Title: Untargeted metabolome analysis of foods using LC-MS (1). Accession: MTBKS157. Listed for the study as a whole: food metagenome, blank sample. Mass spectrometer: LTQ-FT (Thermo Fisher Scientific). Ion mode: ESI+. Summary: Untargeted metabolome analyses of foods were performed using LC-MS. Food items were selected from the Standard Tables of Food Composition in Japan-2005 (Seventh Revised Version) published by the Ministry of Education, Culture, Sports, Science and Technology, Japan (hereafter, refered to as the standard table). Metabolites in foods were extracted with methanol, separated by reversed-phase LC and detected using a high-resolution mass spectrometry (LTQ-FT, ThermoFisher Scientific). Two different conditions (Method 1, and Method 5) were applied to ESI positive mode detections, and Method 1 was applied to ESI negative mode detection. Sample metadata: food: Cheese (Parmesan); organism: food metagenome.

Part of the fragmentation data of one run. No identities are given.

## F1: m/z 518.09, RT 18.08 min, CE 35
# dominant, 50-100%
330.44,400.09,472.10,482.91,500.47
# major, 20-50%
399.49,402.79,421.21,445.01,454.10

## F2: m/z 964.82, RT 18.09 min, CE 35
# dominant, 50-100%
814.64
# major, 20-50%
542.48

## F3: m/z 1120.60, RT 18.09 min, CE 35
# dominant, 50-100%
312.31,406.85
# major, 20-50%
678.11,1070.42
# minor, 5-20%
875.56,995.59

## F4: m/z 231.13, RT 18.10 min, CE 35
# dominant, 50-100%
185.03,186.70,212.92,222.59
# major, 20-50%
116.07,140.90,208.33,214.13
# minor, 5-20%
136.85,167.92
# trace, 0-5%
203.07,224.78

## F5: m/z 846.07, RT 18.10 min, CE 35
# dominant, 50-100%
659.45,730.12
# major, 20-50%
464.14,758.46

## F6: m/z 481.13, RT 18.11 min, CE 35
# dominant, 50-100%
298.22,363.18,461.17,463.00
# major, 20-50%
354.56,401.06,413.12,418.77,423.10

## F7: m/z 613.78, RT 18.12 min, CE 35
# dominant, 50-100%
448.22,485.43,568.12
# major, 20-50%
439.18,452.27,506.00,549.06,578.17
# minor, 5-20%
178.51,553.20

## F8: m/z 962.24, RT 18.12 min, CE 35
# dominant, 50-100%
270.05,270.67,598.73

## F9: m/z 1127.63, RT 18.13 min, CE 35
# dominant, 50-100%
531.83
# major, 20-50%
995.79

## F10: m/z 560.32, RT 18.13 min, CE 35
# dominant, 50-100%
460.34,470.97,542.61,543.41
# major, 20-50%
225.92,229.89,281.93,358.26,382.24,394.27,394.93,399.60,453.25,499.66,502.41,522.30,524.08
# minor, 5-20%
311.25,441.94,445.42,489.36,503.02,526.29

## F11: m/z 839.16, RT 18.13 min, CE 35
# dominant, 50-100%
243.73,503.29,708.24,740.53
# major, 20-50%
592.01,625.57,715.05,723.29,803.20

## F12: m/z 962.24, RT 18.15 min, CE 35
# dominant, 50-100%
482.84,495.63,926.04

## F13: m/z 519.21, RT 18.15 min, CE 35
# dominant, 50-100%
400.65
# major, 20-50%
281.18,354.00,373.38,383.35,402.45,403.35,429.43,447.28
# minor, 5-20%
393.35,475.20
# trace, 0-5%
401.26

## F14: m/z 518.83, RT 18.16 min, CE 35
# dominant, 50-100%
302.17,372.02,401.13,404.40,506.22
# major, 20-50%
216.55,354.24,433.05,501.58

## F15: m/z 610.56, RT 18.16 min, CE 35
# dominant, 50-100%
367.42,410.36,459.06,460.77,490.33,490.96,494.87,513.43,543.41,550.22,552.60,553.23,592.02
# major, 20-50%
464.06,494.14,558.07,571.97
# minor, 5-20%
594.27

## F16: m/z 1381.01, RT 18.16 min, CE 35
# dominant, 50-100%
447.49,715.29,967.39
# major, 20-50%
455.97

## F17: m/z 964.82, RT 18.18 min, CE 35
# dominant, 50-100%
863.56
# major, 20-50%
965.15
# minor, 5-20%
406.57,799.31,877.75,883.12,905.86,927.91

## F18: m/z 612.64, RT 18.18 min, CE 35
# dominant, 50-100%
484.18,494.22
# major, 20-50%
459.27,464.10,507.31,553.16,554.19,567.18,576.20
# minor, 5-20%
232.98,387.05,439.90,462.50,467.17,476.05,479.03,485.56,497.05,509.10,595.34

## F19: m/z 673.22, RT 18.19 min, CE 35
# dominant, 50-100%
597.17,637.10
# major, 20-50%
524.17

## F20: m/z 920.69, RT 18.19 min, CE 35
# dominant, 50-100%
742.85,805.01,847.79
# major, 20-50%
754.92,803.92,852.01,894.25,920.93
# minor, 5-20%
782.81

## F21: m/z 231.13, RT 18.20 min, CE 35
# dominant, 50-100%
116.03,140.83,195.57,212.94,222.60
# major, 20-50%
186.69,214.15,221.58
# minor, 5-20%
168.29,185.19,186.05,188.04,189.81

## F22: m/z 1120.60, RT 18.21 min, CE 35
# dominant, 50-100%
737.94,890.02,1051.96,1053.31,1055.95
# major, 20-50%
322.09,988.95,1018.04

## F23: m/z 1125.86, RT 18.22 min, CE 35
# dominant, 50-100%
990.91

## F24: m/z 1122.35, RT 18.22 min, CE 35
# dominant, 50-100%
335.43,745.97,869.84,989.94,1104.94
# major, 20-50%
399.80,565.63,618.55,889.90,902.43

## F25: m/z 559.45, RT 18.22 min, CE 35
# dominant, 50-100%
453.32,502.39,542.27
# major, 20-50%
263.21,310.22,385.01,459.60,470.07,506.29
# minor, 5-20%
328.38,470.70,480.11,488.28,497.97,520.64,524.11,534.81,536.11,541.25

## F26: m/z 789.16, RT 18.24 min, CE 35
# dominant, 50-100%
453.63,742.44
# major, 20-50%
416.52,750.78

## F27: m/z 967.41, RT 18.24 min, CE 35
# dominant, 50-100%
504.39,644.97,883.04,909.10
# major, 20-50%
731.13,783.07

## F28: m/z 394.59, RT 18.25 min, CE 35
# dominant, 50-100%
277.05,293.33,376.97
# major, 20-50%
150.21,152.21,207.10,245.21,304.23,305.14,319.30,359.13,376.20
# minor, 5-20%
248.14,254.20,279.24,288.09,317.68,322.31,327.07,335.87,348.25,350.75

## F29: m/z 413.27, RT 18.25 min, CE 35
# dominant, 50-100%
301.06
# major, 20-50%
188.99,353.22,356.23
# minor, 5-20%
193.55,210.09,256.17,262.62,272.24,283.94,315.52,345.13,377.53,395.74
# trace, 0-5%
280.23,281.87

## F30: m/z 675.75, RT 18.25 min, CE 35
# dominant, 50-100%
529.17,530.26,543.00,546.50,560.35,579.25,617.29
# major, 20-50%
227.32,501.23,527.40,590.21,639.41
# minor, 5-20%
615.06

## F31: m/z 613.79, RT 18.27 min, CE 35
# dominant, 50-100%
435.82,576.95
# major, 20-50%
358.52,372.21,393.18,410.92,421.22,433.37,484.37,487.03,497.19,501.01,554.29,595.54
# minor, 5-20%
448.87

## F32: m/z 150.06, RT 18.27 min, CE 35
# dominant, 50-100%
132.92
# major, 20-50%
103.91

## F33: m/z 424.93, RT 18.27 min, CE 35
# dominant, 50-100%
175.28,288.36,292.82,306.20,309.10,357.14
# major, 20-50%
216.92,274.32,294.12,297.15,310.35,310.99,335.04,379.76,387.10,388.83
# minor, 5-20%
277.37,362.00,365.23,378.16,394.99,413.00

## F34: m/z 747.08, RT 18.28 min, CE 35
# dominant, 50-100%
544.77,600.96,687.94,728.66
# major, 20-50%
576.19,662.99
# minor, 5-20%
398.37

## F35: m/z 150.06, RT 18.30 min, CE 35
# dominant, 50-100%
132.93
# major, 20-50%
103.91

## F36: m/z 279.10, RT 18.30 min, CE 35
# dominant, 50-100%
149.92
# minor, 5-20%
103.99,116.07,132.96,233.04,261.17,262.11
# trace, 0-5%
167.01,188.79,242.93

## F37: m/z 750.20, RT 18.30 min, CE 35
# dominant, 50-100%
690.15
# major, 20-50%
332.69,504.26,529.08,562.80,582.06,601.60,648.90,675.28,731.68
# minor, 5-20%
603.26,712.34,713.78

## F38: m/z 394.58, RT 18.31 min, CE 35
# dominant, 50-100%
304.15,376.14
# major, 20-50%
266.05,276.15,347.87,350.07,377.34
# minor, 5-20%
146.90,216.25,219.30,226.19,245.42,246.11,246.98,259.51,264.04,287.80,293.81,305.19,335.98,337.09,340.87,357.89,358.84,359.55,367.25
# trace, 0-5%
163.12,230.81,232.86,274.78,276.90,286.81,314.21,330.12

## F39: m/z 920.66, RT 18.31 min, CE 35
# dominant, 50-100%
771.61,790.28,802.09,814.45,827.01,847.01,882.64
# major, 20-50%
854.56
# minor, 5-20%
861.98

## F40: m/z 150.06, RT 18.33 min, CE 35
# dominant, 50-100%
132.88
# major, 20-50%
103.92
